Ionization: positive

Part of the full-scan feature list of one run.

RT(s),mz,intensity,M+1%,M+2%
840,570.446,1.6e1,-,-
840,572.514,9.1e0,-,-
840,102.035,7.1e0,-,-
840,143.965,9.5e1,-,-
841,100.508,8.1e1,-,-
841,137.968,3.5e1,-,-
841,101.970,9.1e0,-,-
841,256.913,1.7e1,-,-
842,158.964,2.8e1,-,-
842,650.661,1.2e1,-,-
842,241.875,2.3e1,-,-
843,526.450,2.4e1,-,-
843,125.969,1.7e1,-,-
843,515.161,8.1e0,-,-
843,168.008,4.2e0,-,-
843,154.973,4.7e1,-,-
843,113.961,3.4e1,-,-
844,101.061,1.2e1,-,-
845,113.019,4.7e1,-,-
845,622.601,1.2e1,-,-
845,125.978,2.2e1,-,-
845,101.010,1.6e1,-,-
845,618.581,1.3e1,-,-
846,452.435,1.8e1,-,-
846,461.258,1.4e1,-,-
846,113.977,1.3e1,-,-
846,114.016,9.3e0,-,-
846,111.521,7.7e1,-,-
847,664.661,9.1e0,-,-
847,108.018,1.1e1,-,-
847,692.705,5.1e0,-,-
848,660.705,6.1e0,-,-
848,115.962,3.0e1,-,-
849,117.965,2.0e1,-,-
849,114.014,1.6e1,-,-
849,113.513,5.1e0,-,-
849,154.972,4.2e1,-,-
849,280.243,2.7e1,-,-
849,487.347,2.1e1,-,-
849,101.511,1.6e1,-,-
849,622.611,1.5e1,-,-
850,145.954,2.3e1,-,-
850,144.987,2.0e1,-,-
850,102.130,7.1e0,-,-
850,113.013,3.6e1,-,-
850,619.447,7.1e0,-,-
851,101.070,2.6e1,-,-
851,707.466,1.3e1,-,-
851,313.906,2.1e1,-,-
851,114.018,1.5e1,-,-
851,661.661,7.1e0,-,-
852,165.989,3.9e1,-,-
852,113.968,2.5e1,-,-
853,223.993,9.3e1,-,-
853,464.423,1.7e1,-,-
853,213.901,8.1e0,-,-
853,574.538,1.4e1,-,-
853,256.899,1.2e1,-,-
854,143.963,7.5e1,-,-
854,145.958,3.0e1,-,-
854,102.035,1.1e1,-,-
854,553.501,9.9e0,-,-
855,115.968,3.6e1,-,-
855,137.967,2.9e1,-,-
855,124.966,9.2e0,-,-
855,165.984,3.1e1,-,-
855,578.544,2.1e1,-,-
855,630.612,1.5e1,-,-
855,126.974,1.3e1,-,-
855,564.520,1.3e1,-,-
856,506.472,3.5e1,-,-
856,110.018,4.4e1,-,-
856,581.554,1.3e1,-,-
857,125.975,1.6e1,-,-
857,636.634,2.2e1,-,-
858,140.999,4.9e1,-,-
858,224.993,2.3e1,-,-
858,530.462,1.2e1,-,-
858,113.967,3.0e1,-,-
859,115.964,3.1e1,-,-
859,468.445,3.0e1,-,-
859,243.887,5.7e1,-,-
859,562.536,1.9e1,-,-
860,186.983,5.3e1,-,-
860,142.994,2.8e1,-,-
860,632.623,2.3e1,-,-
860,158.958,1.9e1,-,-
860,313.902,1.6e1,-,-
860,302.983,6.7e1,-,-
861,137.967,2.6e1,-,-
861,541.187,5.8e1,-,-
861,112.520,3.9e1,-,-
861,125.969,2.0e1,-,-
862,113.016,3.7e1,-,-
862,548.505,1.8e1,-,-
862,506.261,7.3e1,-,-
862,494.473,3.2e1,-,-
862,101.070,2.8e1,-,-
862,195.991,1.5e1,-,-
863,270.101,6.8e1,-,-
